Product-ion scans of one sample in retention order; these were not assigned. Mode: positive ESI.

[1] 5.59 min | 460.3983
80.099 14
95.049 19
102.085 15
149.082 13
150.053 15
201.880 21
232.810 15
235.090 19
263.234 15
271.217 13
278.213 13
286.250 15
294.316 14
299.928 17
310.309 16
319.190 12
323.142 17
337.117 17
338.114 13
355.130 29
356.121 16
373.137 15
378.143 13
379.150 14
396.154 16
397.153 16
400.220 16
400.270 13
414.161 18
415.147 16
415.281 13
426.661 13
427.265 13
456.779 13
458.333 18
460.398 100

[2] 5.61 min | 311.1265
117.071 15
130.898 14
135.079 18
142.938 18
149.158 19
151.069 17
167.108 17
178.099 14
190.173 28
194.088 15
198.056 13
214.918 16
230.118 16
245.201 15
245.264 6
252.165 14
264.152 19
266.229 15
275.214 11
281.158 17
283.174 12
291.200 10
293.173 24
294.217 11
296.293 16
309.172 18
309.299 8
311.123 100

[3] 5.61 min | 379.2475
87.114 37
136.073 7
195.137 34
212.077 41
212.133 26
221.195 36
248.820 35
249.129 42
249.156 55
256.277 8
257.240 60
258.237 24
279.249 28
305.969 41
311.128 21
319.144 36
325.342 38
334.061 16
337.134 39
337.182 36
373.133 32
377.215 43
377.246 46
377.304 39
379.246 100

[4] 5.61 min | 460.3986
107.053 26
121.100 26
133.086 24
159.116 27
160.041 23
173.128 21
240.265 22
266.089 37
281.172 20
287.150 19
293.299 20
303.155 18
309.211 27
323.109 28
325.155 18
332.129 23
333.207 18
341.100 20
343.120 22
346.139 26
355.115 22
373.137 19
378.139 18
379.144 23
396.142 20
397.185 22
398.165 19
414.155 23
419.171 21
425.256 19
431.190 22
437.182 23
441.249 24
442.386 27
458.328 18
460.398 100

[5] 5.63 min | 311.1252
97.914 64
108.932 44
116.085 45
122.882 37
135.044 60
136.152 47
142.939 100
178.099 56
196.044 53
198.134 72
200.100 60
216.061 45
222.090 48
237.117 48
238.879 20
247.200 24
251.120 49
251.164 57
253.250 21
255.078 36
273.144 64
274.023 65
275.161 56
275.273 39
292.172 63
293.206 49
294.220 69
294.244 24
309.120 37
309.173 49
309.201 72

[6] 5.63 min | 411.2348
90.009 8
105.069 13
107.085 10
109.103 8
117.065 8
123.119 9
147.077 10
169.953 9
175.015 9
183.121 8
187.093 8
201.928 10
227.055 9
236.156 15
245.822 12
293.944 11
294.254 17
319.151 11
321.241 12
323.092 7
325.267 8
359.256 10
361.255 7
363.186 10
379.135 12
384.813 6
393.370 8
396.142 8
407.443 7
409.204 10
409.263 8
409.301 14
411.234 100

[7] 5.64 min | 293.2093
101.102 16
149.097 10
160.133 100
161.130 12
176.123 9
206.089 10
231.209 12
249.191 11
252.921 11
253.260 15
277.181 9
291.098 12
293.210 19

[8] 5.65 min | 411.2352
124.992 12
147.055 13
161.970 10
190.162 8
200.999 12
238.262 12
242.296 11
276.212 15
299.342 12
307.216 8
317.199 12
318.032 12
323.156 10
337.065 10
349.933 10
351.170 10
353.153 10
353.280 10
355.123 10
366.688 12
376.319 8
377.273 10
377.679 14
383.183 10
388.735 8
393.248 11
394.852 15
395.263 7
396.218 10
396.249 8
403.172 8
409.195 12
409.254 10
409.289 11
409.345 10
411.237 100

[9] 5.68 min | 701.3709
97.101 13
141.091 15
153.091 15
213.113 15
234.166 16
259.092 18
267.159 13
282.277 15
337.175 14
343.139 27
363.220 15
377.072 13
378.194 18
413.260 13
498.292 18
499.256 17
503.284 19
510.048 15
515.370 14
521.114 17
539.312 24
549.829 12
551.800 15
583.320 13
613.338 13
621.318 16
631.359 15
651.356 14
663.377 15
667.479 13
680.000 13
698.390 12
699.315 13
699.409 30
699.852 13
701.366 100

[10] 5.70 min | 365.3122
77.928 16
106.089 19
151.049 4
177.891 7
195.134 18
199.172 15
209.039 4
218.078 19
237.025 12
249.147 16
250.134 15
257.090 31
271.988 13
273.090 17
273.184 19
275.114 13
281.302 11
289.082 9
291.204 11
295.211 10
308.186 17
321.188 17
323.757 10
325.184 9
327.150 15
363.182 12
363.248 17
365.314 100

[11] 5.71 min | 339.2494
97.065 20
107.046 29
123.043 21
130.998 22
135.077 26
149.131 27
151.108 26
154.127 22
155.110 30
183.105 36
188.834 15
192.182 25
212.106 34
213.058 26
241.071 26
247.206 25
277.171 14
279.195 34
280.201 23
281.208 20
293.153 35
294.237 33
299.165 38
301.156 22
301.242 25
317.174 20
320.218 26
322.244 28
322.294 26
323.149 18
334.905 33
337.106 100
337.195 26
337.235 32
337.269 23
339.245 36

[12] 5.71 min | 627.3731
109.101 53
120.099 59
125.003 68
147.055 57
177.136 65
227.126 52
244.227 62
267.126 51
267.175 53
277.168 62
303.200 58
329.201 56
334.221 52
343.323 58
365.321 58
383.159 58
393.299 59
395.283 56
396.059 52
438.139 64
439.266 52
451.338 58
479.516 56
486.255 56
510.317 58
516.178 82
544.368 64
553.249 54
559.361 52
589.382 52
597.857 56
610.349 53
624.317 54
624.359 89
625.148 56
627.381 100

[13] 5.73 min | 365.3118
173.088 28
201.171 30
223.091 19
231.876 4
237.991 33
259.207 34
267.158 31
287.021 14
303.027 6
303.277 11
305.175 17
307.146 24
309.019 12
322.048 21
337.275 3
351.256 33
363.151 47
363.207 30
363.239 25
365.313 100

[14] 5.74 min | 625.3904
135.003 38
142.939 28
157.086 28
173.078 32
195.137 29
227.133 38
243.031 35
307.991 28
338.100 34
348.252 35
353.217 29
367.145 31
367.320 30
369.199 41
372.111 28
387.261 38
400.228 29
415.228 30
435.233 32
440.333 38
457.323 34
462.958 36
523.138 33
553.362 32
602.318 34
609.303 33
609.364 31
616.298 31
622.314 29
622.415 30
622.825 35
622.868 37
623.045 40
623.334 85
623.686 29
625.391 100

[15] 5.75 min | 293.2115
102.095 19
112.110 24
135.084 32
136.117 23
141.101 26
142.122 23
143.966 39
148.980 26
151.117 55
160.134 100
161.134 25
163.107 26
173.012 21
177.131 48
179.112 27
193.124 30
198.109 6
204.148 18
205.131 31
208.134 22
209.120 19
214.073 27
214.140 20
223.186 16
233.178 7
236.058 17
236.089 30
250.144 20
254.135 30
255.243 15
273.220 15
275.162 26
277.185 26
291.184 19
291.245 36
293.208 94

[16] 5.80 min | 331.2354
95.088 36
123.112 26
126.910 41
151.145 26
161.955 16
162.130 8
162.173 18
192.955 17
205.108 27
230.952 36
271.203 100
272.214 32
277.264 44
291.156 37
296.101 31
315.182 24
320.172 54
329.118 33
329.196 39
329.277 38
329.371 39

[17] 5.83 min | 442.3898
133.109 17
139.077 24
164.069 30
208.226 7
217.121 16
227.205 33
230.031 11
233.184 19
234.870 16
256.042 38
267.168 13
282.284 30
285.184 20
296.231 19
302.113 22
309.288 24
316.207 36
321.127 27
337.343 24
338.305 22
380.364 16
381.148 19
391.254 15
393.734 22
399.930 19
409.305 18
413.167 24
417.194 26
423.329 24
432.232 30
435.266 19
439.248 20
439.361 18
439.712 22
440.279 20
442.386 100

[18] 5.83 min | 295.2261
95.024 17
105.073 20
107.139 20
144.128 9
160.136 100
161.139 24
170.077 20
177.157 20
179.000 20
181.160 22
183.102 15
208.051 9
209.915 20
219.199 14
223.766 13
230.986 21
233.184 18
241.155 22
243.168 13
250.238 8
268.843 14
275.200 16
277.196 23
277.241 4
279.229 15
293.238 45
295.223 14

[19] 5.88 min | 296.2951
105.071 28
111.879 20
160.139 28
161.133 29
163.974 23
164.018 43
169.160 33
177.003 22
205.054 28
211.886 41
221.035 41
233.226 33
245.142 19
255.233 38
257.237 35
263.208 40
266.996 35
277.218 26
279.229 76
281.068 28
285.876 4
291.363 17
294.259 40
296.296 100

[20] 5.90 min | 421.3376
149.021 11
149.097 25
175.002 14
191.110 16
225.101 15
260.792 11
266.999 14
269.006 20
279.070 17
279.236 7
293.197 20
309.164 17
312.322 20
337.189 14
342.280 12
346.172 15
352.207 21
358.287 13
364.211 5
364.359 8
373.290 17
376.230 19
377.242 15
402.217 5
418.391 79
419.235 18
419.248 14
419.266 15
419.391 100
419.803 22
421.339 31

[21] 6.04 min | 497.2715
111.040 12
124.998 12
133.100 18
141.056 11
161.100 11
162.059 16
184.078 11
199.090 12
220.137 11
223.132 14
245.142 16
246.978 11
302.203 16
307.188 12
319.197 12
323.238 12
325.277 11
360.676 14
361.255 11
363.190 15
381.234 12
386.091 11
387.276 15
409.152 11
424.009 12
428.237 17
440.313 11
455.317 12
459.288 11
481.311 13
494.585 14
495.250 17
495.307 19
495.322 14
495.361 12
497.274 100

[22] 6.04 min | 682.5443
102.067 45
114.093 42
153.128 31
168.113 47
177.165 30
183.105 29
214.128 32
231.960 50
255.033 39
295.327 34
301.177 35
303.138 31
317.192 32
349.207 45
353.254 34
355.142 34
357.136 33
357.166 30
357.286 29
369.199 31
375.289 39
380.205 30
436.330 35
472.937 42
511.181 40
513.321 30
541.633 30
597.230 31
619.023 31
621.313 38
634.588 42
640.326 33
679.398 34
680.351 50
680.423 39
682.544 100

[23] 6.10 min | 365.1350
126.098 19
209.045 15
229.078 23
240.062 5
260.204 16
273.111 23
289.210 16
299.098 23
363.176 23
363.212 18
363.255 14
365.134 100

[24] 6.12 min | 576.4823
113.058 4
124.116 4
176.133 4
212.133 4
221.098 4
227.121 4
249.147 3
279.935 3
294.302 4
310.171 3
319.240 5
319.877 4
320.324 3
321.163 3
338.340 3
368.164 5
382.389 4
390.270 3
410.115 4
412.209 4
426.426 4
442.809 3
485.290 3
487.160 4
487.459 4
492.193 4
492.781 5
523.233 4
527.315 4
544.912 5
568.368 4
573.405 3
573.794 4
574.428 4
574.910 3
576.483 100

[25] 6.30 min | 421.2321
83.041 6
97.028 6
103.051 7
163.155 7
174.142 8
186.076 4
195.065 5
234.044 2
234.124 8
271.158 7
293.224 4
302.214 4
311.212 5
317.177 6
319.179 6
332.299 5
339.213 6
341.265 100
341.923 6
342.271 21
357.181 6
359.226 5
365.134 5
383.148 2
398.105 5
401.372 4
403.064 4
405.265 4
406.311 3
418.381 5
418.764 3
419.384 5
421.228 27

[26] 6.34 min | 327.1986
95.992 16
118.866 15
125.872 25
131.089 31
154.914 46
169.175 27
193.149 24
199.037 23
259.746 25
267.269 34
268.272 26
286.300 21
289.153 21
292.094 44
295.033 27
299.163 26
310.312 27
311.321 21
325.259 24
325.320 22
327.197 100

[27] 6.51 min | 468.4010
107.088 11
136.004 17
162.137 15
173.025 13
209.116 12
215.131 10
216.034 10
219.146 11
228.184 11
234.121 10
241.152 13
287.180 14
310.314 9
327.193 11
350.253 12
361.822 8
383.370 9
388.068 8
388.327 13
409.212 13
415.289 12
421.260 10
425.277 9
428.752 7
429.090 8
431.294 8
442.465 7
452.650 11
462.282 8
466.293 9
466.816 10
466.868 15
468.403 100

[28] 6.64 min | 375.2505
139.162 4
154.857 3
156.155 4
166.995 4
170.173 3
190.849 2
195.004 3
242.191 4
249.100 4
250.241 3
251.972 3
261.732 4
265.146 3
275.947 2
284.257 4
296.029 3
297.884 4
303.187 5
312.295 5
321.973 5
332.147 3
333.149 5
334.145 4
334.916 4
336.305 3
355.761 4
357.095 3
358.054 5
372.345 9
373.160 4
373.211 5
373.264 4
373.314 3
373.352 20
373.402 4
375.250 100

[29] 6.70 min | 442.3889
98.078 7
109.115 5
121.102 8
139.103 6
147.116 6
165.095 7
171.068 8
177.112 6
200.923 6
214.108 6
216.075 5
223.043 7
227.199 7
232.128 10
236.128 7
242.960 8
253.117 5
267.793 6
309.279 22
315.203 6
316.186 6
328.231 6
351.707 8
351.752 5
378.182 6
383.261 7
385.174 6
403.244 6
405.301 5
414.766 6
425.322 6
435.291 6
439.824 8
440.359 5
440.730 6
442.389 100

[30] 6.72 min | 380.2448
99.054 11
119.085 18
120.140 13
127.096 4
176.033 13
209.106 10
295.198 10
301.211 9
313.150 9
320.286 10
324.245 12
324.313 13
327.208 10
337.230 13
341.216 11
341.284 13
345.210 11
357.727 18
359.208 10
360.261 8
360.964 14
361.209 15
367.275 13
377.320 9
378.217 14
380.243 100

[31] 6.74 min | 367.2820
107.067 10
130.998 9
165.090 11
195.098 11
241.037 12
284.717 12
291.184 11
311.209 10
315.712 13
325.324 10
327.074 7
327.190 9
327.924 6
328.076 14
336.368 13
349.319 8
362.402 6
363.744 6
365.144 26
365.184 10
365.264 14
365.709 5
367.284 100

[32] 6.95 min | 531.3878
143.089 7
153.069 8
161.133 8
181.096 8
203.175 9
227.064 10
238.744 8
249.141 7
250.159 8
281.268 9
283.261 8
304.099 8
315.104 7
340.350 7
381.067 8
398.983 9
413.263 7
421.174 7
425.203 10
437.657 11
438.269 8
451.360 10
451.711 7
454.477 8
470.184 7
471.260 8
472.037 10
473.314 7
480.236 10
489.227 8
496.335 8
497.831 10
520.615 10
529.347 18
529.887 7
531.387 100

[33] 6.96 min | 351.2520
115.084 39
121.098 36
130.039 20
151.098 30
190.956 44
217.141 11
234.002 39
266.164 29
266.206 14
281.262 27
289.268 40
294.183 31
295.273 24
303.239 34
313.298 12
317.138 4
317.245 42
322.269 31
331.299 33
335.343 37
349.183 47
349.274 81
351.256 100

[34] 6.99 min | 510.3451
92.890 6
95.084 4
110.105 4
120.105 3
123.114 3
151.152 5
153.064 4
187.112 4
191.185 4
210.120 4
221.133 5
227.130 4
247.087 4
270.104 5
271.266 4
311.296 61
312.299 8
327.201 4
348.078 4
379.167 5
389.304 4
391.132 4
397.260 4
400.655 4
430.386 12
431.393 6
432.414 4
449.771 4
451.275 4
468.219 4
490.209 4
495.360 4
501.264 4
507.295 4
507.382 6
510.344 100

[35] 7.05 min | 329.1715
171.008 18
205.108 20
238.231 17
257.183 15
267.975 19
292.186 22
304.203 10
327.175 22
329.172 100

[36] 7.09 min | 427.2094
122.953 6
132.103 13
149.126 6
177.123 7
232.052 7
263.234 6
287.045 6
289.173 6
290.142 8
309.280 7
310.307 6
311.295 11
313.206 9
317.202 7
327.265 7
338.320 6
347.306 6
355.142 7
359.136 6
359.242 7
373.164 7
378.116 7
381.340 7
383.179 6
385.192 6
386.146 6
387.257 7
387.762 8
397.209 9
400.189 7
407.371 7
424.313 6
425.243 7
425.292 6
425.315 7
427.210 100

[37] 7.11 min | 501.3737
113.027 6
117.945 7
123.114 4
135.005 5
155.105 4
193.085 5
213.076 6
213.174 6
255.125 5
271.168 6
273.170 5
288.155 9
289.099 4
303.176 5
311.104 4
331.071 5
336.798 6
355.142 5
361.194 6
367.221 4
369.226 5
373.717 6
380.193 5
386.818 4
390.258 5
399.138 5
421.205 5
437.245 5
451.338 5
458.955 4
473.205 5
479.229 8
498.754 5
499.319 5
499.373 19
501.373 100

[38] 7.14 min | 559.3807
109.028 24
117.854 29
131.931 19
165.093 28
185.090 19
191.176 19
209.051 24
222.146 20
233.062 18
235.163 22
239.141 24
244.146 24
251.101 21
275.154 19
332.238 23
352.219 19
359.211 27
361.277 19
379.259 21
397.153 18
411.914 20
430.054 19
444.826 23
458.311 20
463.228 19
507.301 19
508.364 18
508.974 26
515.408 18
515.435 20
522.905 20
525.311 22
538.284 25
557.426 20
557.489 27
559.376 100

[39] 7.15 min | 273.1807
114.979 52
117.091 40
129.114 36
175.830 54
190.165 32
212.207 39
225.185 31
229.214 64
230.226 50
230.254 29
231.225 18
248.232 44
271.073 56
273.180 100

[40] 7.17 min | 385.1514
101.061 36
107.072 35
135.003 29
137.818 24
188.159 22
189.159 42
256.727 12
267.155 27
273.029 100
274.033 33
283.305 18
323.213 21
325.331 17
343.146 24
345.223 28
349.226 23
351.319 17
360.170 20
362.784 30
366.373 30
366.760 28
369.349 20
370.167 29
381.428 18
382.848 20
383.222 23
383.274 97
383.378 19

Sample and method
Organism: Homo sapiens
Instrument: maXis
Preparation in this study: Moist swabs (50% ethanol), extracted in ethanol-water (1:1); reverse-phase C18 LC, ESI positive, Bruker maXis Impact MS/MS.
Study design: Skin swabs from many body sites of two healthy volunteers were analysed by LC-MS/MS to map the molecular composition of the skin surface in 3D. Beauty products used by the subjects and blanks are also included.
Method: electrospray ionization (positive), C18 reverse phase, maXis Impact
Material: skin swab
Extract: ethanol-water (1:1)
Clinical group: healthy
Study: 3D molecular analysis of skin surface -man -Woman. MS/MS Data
